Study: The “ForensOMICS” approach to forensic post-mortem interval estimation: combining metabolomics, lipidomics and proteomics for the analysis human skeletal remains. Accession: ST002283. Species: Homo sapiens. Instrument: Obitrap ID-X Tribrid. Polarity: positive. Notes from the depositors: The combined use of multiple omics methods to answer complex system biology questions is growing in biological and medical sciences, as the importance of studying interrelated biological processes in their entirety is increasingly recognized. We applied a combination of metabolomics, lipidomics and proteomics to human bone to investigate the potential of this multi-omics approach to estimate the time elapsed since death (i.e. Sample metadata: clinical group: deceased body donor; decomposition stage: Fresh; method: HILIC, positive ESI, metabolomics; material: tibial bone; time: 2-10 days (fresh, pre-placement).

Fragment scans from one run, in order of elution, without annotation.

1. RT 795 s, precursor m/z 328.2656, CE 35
71.105: 13.1
75.026: 27.6
93.036: 62.4
95.983: 14.0
98.984: 100.0
117.072: 17.9
121.851: 14.4
133.085: 15.8
283.174: 14.2
328.266: 18.7

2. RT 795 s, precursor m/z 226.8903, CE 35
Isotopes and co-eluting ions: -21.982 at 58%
71.889: 25.1
100.112: 100.0
105.889: 28.3
196.079: 26.0
208.026: 25.7

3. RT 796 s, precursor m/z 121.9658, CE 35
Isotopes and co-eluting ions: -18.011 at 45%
60.021: 49.2
72.973: 45.8
80.049: 61.3
94.065: 100.0

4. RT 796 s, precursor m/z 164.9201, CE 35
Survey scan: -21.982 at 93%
51.030: 63.6
79.060: 62.6
93.992: 65.7
99.895: 57.8
158.950: 61.6
164.920: 100.0

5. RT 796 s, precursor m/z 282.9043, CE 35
63.973: 42.2
80.109: 45.5
89.059: 100.0
114.961: 42.0
125.143: 38.7
133.085: 79.8
149.095: 55.7
161.981: 45.0
180.843: 38.6
217.157: 40.0

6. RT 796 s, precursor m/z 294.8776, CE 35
79.056: 23.2
94.112: 19.6
164.920: 100.0
200.134: 21.3
226.891: 28.4

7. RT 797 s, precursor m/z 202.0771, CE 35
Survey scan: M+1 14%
54.290: 3.7
80.215: 2.9
87.223: 3.6
120.226: 3.4
154.006: 3.8
160.554: 4.1
173.458: 21.9
173.467: 5.7
202.077: 100.0

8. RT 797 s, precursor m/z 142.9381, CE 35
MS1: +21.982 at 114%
54.360: 70.4
54.771: 100.0
61.702: 73.3
73.137: 86.7
75.512: 90.2
77.684: 96.2
120.483: 76.0
122.592: 72.8
125.150: 69.8

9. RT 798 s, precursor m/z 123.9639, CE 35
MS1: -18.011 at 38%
53.274: 55.4
70.399: 50.8
85.276: 51.1
92.882: 44.8
94.232: 47.4
107.418: 53.5
112.039: 100.0

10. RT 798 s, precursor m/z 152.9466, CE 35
50.985: 22.8
65.966: 24.9
84.011: 28.9
88.990: 48.0
102.021: 83.3
107.000: 100.0
108.044: 24.1
125.864: 23.4
130.016: 94.3

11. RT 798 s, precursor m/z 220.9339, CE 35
84.400: 26.5
90.976: 100.0
92.475: 21.4
96.508: 25.0
163.105: 28.4
173.458: 80.2
213.342: 29.3
215.308: 24.7

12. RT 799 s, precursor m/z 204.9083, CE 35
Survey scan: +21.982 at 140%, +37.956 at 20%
62.787: 14.3
65.346: 16.4
80.923: 14.5
88.083: 14.0
90.613: 14.4
91.352: 16.3
111.604: 16.7
151.764: 15.7
159.392: 14.1
173.462: 100.0

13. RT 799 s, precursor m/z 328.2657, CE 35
75.026: 36.1
89.059: 16.9
92.055: 15.5
93.036: 58.8
98.984: 100.0
117.073: 36.1
158.935: 15.1
277.927: 15.3
283.174: 19.5
304.228: 14.5

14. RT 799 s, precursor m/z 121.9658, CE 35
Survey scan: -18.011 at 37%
62.929: 92.6
65.079: 65.5
73.015: 57.9
83.945: 53.1
94.065: 100.0

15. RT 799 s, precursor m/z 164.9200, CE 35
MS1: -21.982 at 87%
95.469: 54.1
112.005: 55.1
147.339: 63.8
147.347: 100.0
147.356: 100.0
147.366: 79.5
147.374: 84.6
147.384: 71.2
147.392: 61.2
164.920: 61.3

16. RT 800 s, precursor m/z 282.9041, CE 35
66.903: 36.9
69.909: 41.2
89.059: 100.0
133.085: 58.7
137.835: 47.9
203.158: 37.1
218.250: 44.3
224.954: 40.4

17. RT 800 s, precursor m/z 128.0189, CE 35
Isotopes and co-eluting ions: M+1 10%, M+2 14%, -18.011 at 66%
55.560: 86.3
60.281: 100.0
62.000: 83.5
73.176: 90.4
78.866: 82.3
85.017: 83.1
91.419: 91.7
91.920: 98.1

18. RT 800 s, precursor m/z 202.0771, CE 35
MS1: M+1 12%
64.887: 3.2
107.124: 3.0
141.099: 3.6
202.077: 100.0

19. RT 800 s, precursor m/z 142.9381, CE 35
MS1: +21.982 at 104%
58.879: 79.2
73.281: 100.0
79.405: 88.1
84.122: 76.6
86.186: 69.5
106.286: 73.5
108.480: 68.9
120.730: 70.8
139.979: 81.6

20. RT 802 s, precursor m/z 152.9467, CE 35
51.943: 23.1
54.952: 25.3
83.051: 25.8
88.990: 47.7
102.021: 58.7
107.000: 100.0
108.044: 42.8
130.016: 77.0

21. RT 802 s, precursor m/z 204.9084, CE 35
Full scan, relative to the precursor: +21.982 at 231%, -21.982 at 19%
54.123: 30.9
147.340: 52.1
147.349: 62.5
147.358: 100.0
147.368: 61.4
147.377: 37.5
147.387: 45.8
155.352: 30.8
162.709: 31.5
173.464: 63.6

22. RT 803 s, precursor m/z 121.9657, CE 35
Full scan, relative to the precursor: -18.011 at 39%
50.946: 86.6
62.929: 95.0
92.958: 85.0
93.057: 100.0
94.065: 84.1
105.069: 80.6

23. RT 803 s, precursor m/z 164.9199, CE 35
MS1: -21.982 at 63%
51.218: 52.9
80.154: 47.8
94.973: 52.0
116.789: 49.7
141.557: 55.3
147.346: 54.7
147.355: 88.2
147.364: 100.0
147.374: 71.1
147.383: 47.6

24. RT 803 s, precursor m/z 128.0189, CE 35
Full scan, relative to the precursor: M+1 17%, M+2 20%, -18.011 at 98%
57.071: 98.9
63.231: 88.2
65.041: 99.1
73.317: 99.7
76.860: 84.4
79.732: 84.2
82.728: 93.8
94.592: 98.1
102.216: 96.3
109.825: 100.0

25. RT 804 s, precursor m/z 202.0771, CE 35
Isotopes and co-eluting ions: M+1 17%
67.303: 2.8
137.184: 3.8
156.392: 3.5
161.685: 3.4
167.230: 3.9
173.456: 6.3
173.465: 7.1
202.077: 100.0

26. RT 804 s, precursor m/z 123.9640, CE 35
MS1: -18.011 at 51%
112.039: 100.0

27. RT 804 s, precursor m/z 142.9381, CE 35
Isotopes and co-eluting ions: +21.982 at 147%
52.139: 100.0
53.019: 94.7
57.533: 87.4
59.586: 86.2
64.540: 86.5
80.442: 96.6
116.659: 92.8
132.816: 88.6
139.136: 86.4
140.772: 89.9

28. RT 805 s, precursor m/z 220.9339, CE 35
53.924: 18.1
54.066: 18.2
90.976: 100.0
132.037: 18.3
162.076: 17.7

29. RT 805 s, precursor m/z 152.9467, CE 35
88.990: 54.0
102.021: 89.6
107.000: 67.9
108.044: 39.4
112.006: 32.1
130.016: 100.0

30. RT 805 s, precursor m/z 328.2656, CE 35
68.895: 12.7
75.026: 44.1
89.060: 15.3
93.036: 55.9
98.984: 100.0
117.073: 18.3
216.984: 12.9
245.743: 12.8
283.116: 13.0
283.174: 16.4

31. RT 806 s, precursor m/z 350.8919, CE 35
61.908: 68.4
80.081: 79.9
90.976: 100.0
123.973: 71.4
183.787: 70.3
232.988: 69.2
282.905: 88.8

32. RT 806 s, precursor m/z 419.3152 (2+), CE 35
147.352: 65.6
147.361: 54.5
147.371: 44.5
149.023: 100.0
173.458: 55.1
238.121: 37.6
364.597: 43.2
512.951: 42.8
789.020: 38.2
810.025: 41.0

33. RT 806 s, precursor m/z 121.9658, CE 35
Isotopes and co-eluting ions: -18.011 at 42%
56.950: 36.3
62.929: 100.0
80.049: 36.9
94.065: 58.6

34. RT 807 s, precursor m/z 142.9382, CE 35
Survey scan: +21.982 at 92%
63.161: 76.8
73.033: 74.2
88.545: 89.7
92.630: 100.0
97.140: 77.0
97.779: 76.7
111.119: 71.8
130.995: 83.1
137.213: 80.4
137.375: 70.6

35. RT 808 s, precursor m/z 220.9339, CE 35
53.910: 22.3
61.296: 22.4
62.183: 21.4
69.643: 20.1
69.645: 20.3
69.743: 23.4
88.658: 21.5
90.976: 100.0
173.460: 95.3

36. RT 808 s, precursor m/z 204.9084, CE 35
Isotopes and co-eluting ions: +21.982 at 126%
109.100: 77.0
142.837: 100.0
145.927: 89.8
197.100: 95.8

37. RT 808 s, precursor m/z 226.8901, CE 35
63.058: 24.8
65.053: 21.5
65.887: 22.7
78.916: 23.4
90.976: 44.1
100.112: 100.0
106.003: 25.6
133.948: 24.9
209.164: 28.7
218.813: 26.8

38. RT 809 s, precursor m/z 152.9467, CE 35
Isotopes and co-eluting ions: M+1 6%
88.099: 31.4
88.990: 58.8
97.903: 27.7
102.022: 29.3
107.000: 56.3
108.044: 38.0
130.016: 100.0

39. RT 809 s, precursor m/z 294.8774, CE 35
164.920: 100.0
190.182: 30.9
226.890: 38.0
229.191: 27.6

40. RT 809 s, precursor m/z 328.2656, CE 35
75.026: 29.9
93.036: 53.8
98.984: 100.0
102.900: 13.7
117.072: 18.8
135.849: 13.8
172.797: 14.5
238.892: 14.6
274.814: 14.6
283.173: 20.3

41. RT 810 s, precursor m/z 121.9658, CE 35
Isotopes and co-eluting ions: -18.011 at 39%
52.041: 52.5
54.895: 54.6
62.929: 76.1
80.049: 76.7
91.981: 51.2
94.065: 100.0

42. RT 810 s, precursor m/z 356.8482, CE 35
101.903: 96.1
108.003: 90.2
186.187: 86.4
218.809: 92.8
291.897: 100.0

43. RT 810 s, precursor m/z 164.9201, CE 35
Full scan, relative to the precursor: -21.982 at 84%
62.088: 100.0
92.861: 99.6
127.101: 95.9
151.118: 97.6

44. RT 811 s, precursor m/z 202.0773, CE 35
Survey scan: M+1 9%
60.084: 3.1
98.979: 4.1
102.091: 4.4
162.819: 3.8
202.077: 100.0

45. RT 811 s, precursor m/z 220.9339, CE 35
61.250: 23.2
71.059: 25.3
81.196: 21.9
89.463: 25.1
90.976: 100.0
154.344: 26.0
156.860: 25.7
167.633: 24.0
173.460: 92.2
181.287: 22.1

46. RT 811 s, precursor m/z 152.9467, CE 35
66.964: 25.8
102.022: 37.3
107.000: 84.1
108.044: 34.7
118.893: 25.7
125.011: 25.2
130.016: 100.0
134.001: 26.2
148.027: 25.8

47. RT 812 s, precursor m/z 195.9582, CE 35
54.055: 58.2
73.028: 100.0
100.933: 59.4
107.052: 62.8
114.897: 60.1

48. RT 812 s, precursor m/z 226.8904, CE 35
66.823: 23.3
71.358: 26.6
77.455: 24.4
77.686: 26.5
77.746: 25.0
90.976: 27.6
100.112: 83.1
132.365: 25.9
173.460: 100.0
215.523: 23.9

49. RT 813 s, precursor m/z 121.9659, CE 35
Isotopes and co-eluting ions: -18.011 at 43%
57.064: 73.4
80.049: 68.9
93.057: 100.0
103.981: 59.3
112.904: 65.0

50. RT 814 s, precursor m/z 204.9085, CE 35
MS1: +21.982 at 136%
54.926: 52.9
105.682: 55.0
146.280: 50.9
147.343: 62.2
147.352: 93.9
147.362: 100.0
147.370: 89.2
147.379: 73.7
167.307: 49.7
186.153: 49.1

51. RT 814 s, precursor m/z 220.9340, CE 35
56.964: 14.3
90.976: 100.0
99.026: 12.7
106.074: 13.0
138.167: 14.8
177.069: 17.7

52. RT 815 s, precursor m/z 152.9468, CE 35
63.978: 35.7
82.987: 37.4
84.011: 40.5
88.990: 36.9
102.022: 69.4
107.000: 100.0
108.044: 34.2
130.016: 81.5

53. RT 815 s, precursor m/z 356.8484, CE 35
85.009: 77.1
89.001: 76.1
125.087: 76.4
208.888: 80.0
226.891: 100.0
340.137: 88.0

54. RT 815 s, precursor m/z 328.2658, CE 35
75.026: 47.2
76.054: 15.4
85.053: 12.7
93.036: 55.7
98.984: 100.0
117.072: 25.0
121.878: 12.4
282.916: 13.2

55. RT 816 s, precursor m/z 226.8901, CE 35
90.081: 34.5
100.112: 100.0
150.892: 33.9
195.178: 35.4
209.165: 38.5
212.192: 38.8

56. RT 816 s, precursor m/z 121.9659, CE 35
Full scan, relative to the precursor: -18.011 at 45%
53.921: 46.9
62.929: 100.0
80.049: 73.0
93.057: 55.0

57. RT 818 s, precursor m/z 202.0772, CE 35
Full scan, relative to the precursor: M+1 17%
55.309: 3.9
93.482: 3.8
147.342: 4.1
147.351: 5.3
147.360: 8.2
147.369: 6.3
147.379: 3.7
173.458: 7.0
173.465: 4.0
202.077: 100.0

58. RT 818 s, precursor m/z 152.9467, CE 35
58.905: 40.0
58.969: 38.4
94.039: 38.5
102.021: 79.8
107.000: 100.0
108.044: 66.3
130.016: 98.5

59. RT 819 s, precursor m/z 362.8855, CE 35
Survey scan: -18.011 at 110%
72.931: 97.5
85.101: 98.3
90.084: 95.8
103.990: 100.0

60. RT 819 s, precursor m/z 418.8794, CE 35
71.085: 47.3
90.976: 47.0
134.060: 24.3
149.023: 100.0
179.083: 24.7
282.905: 35.3
290.023: 24.6
315.907: 27.7
337.414: 26.1
350.892: 26.1

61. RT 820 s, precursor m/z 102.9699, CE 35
56.965: 20.6
64.686: 10.3
86.060: 100.0
95.389: 10.9

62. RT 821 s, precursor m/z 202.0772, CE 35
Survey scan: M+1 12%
83.012: 3.3
102.091: 4.8
143.186: 3.3
170.011: 4.0
193.903: 3.9
202.077: 100.0

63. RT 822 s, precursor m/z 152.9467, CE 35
60.960: 35.8
102.021: 47.9
107.000: 100.0
108.044: 60.9
126.055: 49.7
130.964: 44.8

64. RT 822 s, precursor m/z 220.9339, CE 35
61.903: 21.4
67.011: 23.2
90.976: 100.0
105.996: 24.2
155.078: 30.1
174.938: 37.7
183.062: 25.1

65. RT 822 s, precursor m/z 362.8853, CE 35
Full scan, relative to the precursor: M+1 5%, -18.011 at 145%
79.098: 78.1
91.901: 100.0
94.886: 92.7
101.970: 82.0
107.019: 81.3
201.818: 85.7
208.158: 85.9
258.784: 98.2
284.010: 85.5

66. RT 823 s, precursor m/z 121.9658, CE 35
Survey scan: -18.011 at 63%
62.929: 86.4
67.077: 43.6
93.057: 100.0
94.065: 74.9
107.146: 42.3

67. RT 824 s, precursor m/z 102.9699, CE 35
56.964: 28.0
70.986: 12.2
86.060: 100.0

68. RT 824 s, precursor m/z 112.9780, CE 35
52.037: 40.8
69.044: 59.1
71.952: 100.0
77.084: 47.8
96.080: 92.8

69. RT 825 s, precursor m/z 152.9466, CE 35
88.990: 53.0
96.036: 43.4
97.929: 40.9
102.022: 66.0
107.000: 83.9
108.044: 43.5
124.997: 41.0
130.016: 100.0

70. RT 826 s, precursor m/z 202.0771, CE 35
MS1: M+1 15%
64.956: 3.0
68.040: 2.9
136.029: 3.0
182.097: 2.8
187.125: 3.2
202.077: 100.0

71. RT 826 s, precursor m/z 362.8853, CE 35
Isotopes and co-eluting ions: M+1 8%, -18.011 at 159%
62.059: 100.0
65.024: 99.3
72.106: 85.0
76.004: 82.9
220.184: 78.2
266.004: 78.7

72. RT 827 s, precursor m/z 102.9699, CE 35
56.964: 31.3
67.510: 10.0
80.329: 10.4
86.060: 100.0
98.472: 11.4

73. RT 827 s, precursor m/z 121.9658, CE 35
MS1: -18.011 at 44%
54.966: 41.9
62.929: 74.9
67.014: 46.7
75.065: 49.8
86.877: 39.9
93.057: 50.0
94.065: 100.0
99.061: 43.6
100.913: 52.9
102.130: 47.6

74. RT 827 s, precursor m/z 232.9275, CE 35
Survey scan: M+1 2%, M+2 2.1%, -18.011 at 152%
75.786: 18.8
112.395: 19.3
117.117: 19.0
123.156: 19.8
138.472: 20.0
168.994: 18.9
173.459: 100.0
173.467: 40.8

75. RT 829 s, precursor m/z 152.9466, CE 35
50.990: 56.2
54.996: 69.9
84.011: 65.8
102.021: 100.0
107.000: 90.8
108.044: 71.0
126.054: 76.0
130.016: 92.5

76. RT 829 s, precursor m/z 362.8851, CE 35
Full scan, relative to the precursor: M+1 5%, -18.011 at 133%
87.919: 79.2
90.118: 72.9
152.038: 86.6
160.849: 100.0
272.775: 72.6
328.052: 86.7

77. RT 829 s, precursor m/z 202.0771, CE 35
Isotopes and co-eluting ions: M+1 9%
66.901: 3.4
83.976: 3.4
96.911: 3.3
100.009: 3.4
103.030: 3.5
202.077: 100.0

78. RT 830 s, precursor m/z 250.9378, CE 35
59.049: 100.0
98.984: 75.8
114.953: 15.4
150.020: 16.9
172.897: 13.9

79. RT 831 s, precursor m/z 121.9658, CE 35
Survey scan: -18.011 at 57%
80.049: 91.0
93.057: 100.0
117.120: 74.8
121.966: 96.6

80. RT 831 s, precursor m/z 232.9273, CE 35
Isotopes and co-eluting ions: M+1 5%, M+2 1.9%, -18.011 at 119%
53.738: 19.0
57.506: 24.0
88.276: 20.6
89.324: 21.8
93.359: 20.0
173.457: 100.0
173.466: 45.3
181.181: 22.7
198.600: 21.6

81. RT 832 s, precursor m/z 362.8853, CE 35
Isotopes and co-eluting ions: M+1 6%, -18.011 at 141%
82.976: 99.7
153.161: 100.0
167.989: 90.7
310.229: 92.7

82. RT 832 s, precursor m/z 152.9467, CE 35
69.055: 27.1
70.970: 26.6
102.022: 62.8
104.118: 25.2
107.000: 100.0
108.044: 47.3
130.016: 35.5
151.142: 30.0

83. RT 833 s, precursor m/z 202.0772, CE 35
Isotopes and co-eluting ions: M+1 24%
92.114: 2.9
162.143: 3.3
202.077: 100.0

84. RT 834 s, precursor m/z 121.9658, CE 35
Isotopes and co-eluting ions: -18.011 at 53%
52.976: 77.4
52.978: 54.8
62.929: 81.8
80.049: 96.5
84.080: 79.1
94.065: 100.0
95.927: 65.9

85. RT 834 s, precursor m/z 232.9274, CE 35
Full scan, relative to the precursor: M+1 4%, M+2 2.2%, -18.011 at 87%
53.256: 23.9
60.488: 19.9
65.224: 19.0
91.391: 19.7
126.434: 20.5
158.432: 22.9
173.463: 100.0
181.010: 21.9

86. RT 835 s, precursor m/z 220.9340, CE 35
53.972: 24.1
58.858: 22.4
76.433: 24.9
88.278: 26.4
90.976: 100.0
128.610: 24.9
137.432: 23.2
173.457: 45.6
173.464: 38.9
174.938: 44.9

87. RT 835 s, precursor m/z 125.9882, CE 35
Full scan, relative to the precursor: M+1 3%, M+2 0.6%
53.038: 3.2
56.049: 2.1
56.964: 52.8
71.012: 3.5
80.049: 1.8
81.033: 2.9
84.959: 100.0
102.970: 20.5
120.980: 5.1
125.986: 3.3

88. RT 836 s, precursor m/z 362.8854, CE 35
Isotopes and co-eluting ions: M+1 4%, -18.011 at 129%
80.362: 40.0
86.382: 40.0
89.365: 41.9
103.524: 46.1
105.492: 52.5
119.046: 41.9
173.457: 100.0
173.465: 92.4
175.638: 44.5
190.689: 42.9

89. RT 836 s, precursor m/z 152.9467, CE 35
87.046: 44.2
88.990: 49.2
102.021: 47.4
107.001: 78.3
108.044: 82.7
108.111: 42.7
123.152: 50.3
125.070: 48.0
130.016: 100.0

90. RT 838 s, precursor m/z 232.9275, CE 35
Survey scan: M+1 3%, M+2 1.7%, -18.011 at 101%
60.819: 12.9
62.902: 13.9
114.175: 13.0
119.706: 15.8
125.370: 13.1
139.285: 17.6
173.461: 100.0
220.668: 13.0

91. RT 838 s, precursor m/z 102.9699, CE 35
56.965: 33.1
84.968: 14.2
86.060: 100.0
95.869: 14.2

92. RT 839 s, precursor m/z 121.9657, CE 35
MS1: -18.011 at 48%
62.929: 77.9
80.049: 67.9
93.057: 82.0
94.065: 100.0
97.940: 67.8

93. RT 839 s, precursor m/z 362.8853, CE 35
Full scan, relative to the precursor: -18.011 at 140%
79.112: 100.0
126.927: 85.8
145.144: 96.4
234.745: 94.8

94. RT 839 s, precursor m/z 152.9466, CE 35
102.021: 53.4
107.000: 100.0
108.044: 64.2
126.054: 59.5
130.016: 85.2
145.848: 47.2

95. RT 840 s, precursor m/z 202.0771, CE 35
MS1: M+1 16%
68.000: 3.0
125.954: 3.5
136.897: 3.2
202.077: 100.0

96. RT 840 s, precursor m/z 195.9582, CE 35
57.045: 21.6
66.759: 22.4
73.740: 23.1
78.612: 23.6
80.283: 21.6
91.582: 21.7
114.891: 20.7
117.893: 28.0
173.461: 100.0
186.335: 22.6

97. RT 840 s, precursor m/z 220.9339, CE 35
56.964: 32.7
90.976: 100.0
95.066: 34.2
117.061: 29.3

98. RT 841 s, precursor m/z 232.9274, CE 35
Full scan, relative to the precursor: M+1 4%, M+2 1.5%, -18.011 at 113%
71.827: 24.1
71.844: 24.7
78.084: 23.5
84.088: 21.5
85.291: 20.7
91.633: 22.4
166.230: 22.4
172.613: 21.7
173.460: 100.0

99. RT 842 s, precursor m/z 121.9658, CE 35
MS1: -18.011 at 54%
83.876: 40.1
93.057: 100.0
94.065: 66.7

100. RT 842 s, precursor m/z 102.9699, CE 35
56.965: 15.3
67.933: 9.8
78.980: 11.1
86.060: 100.0
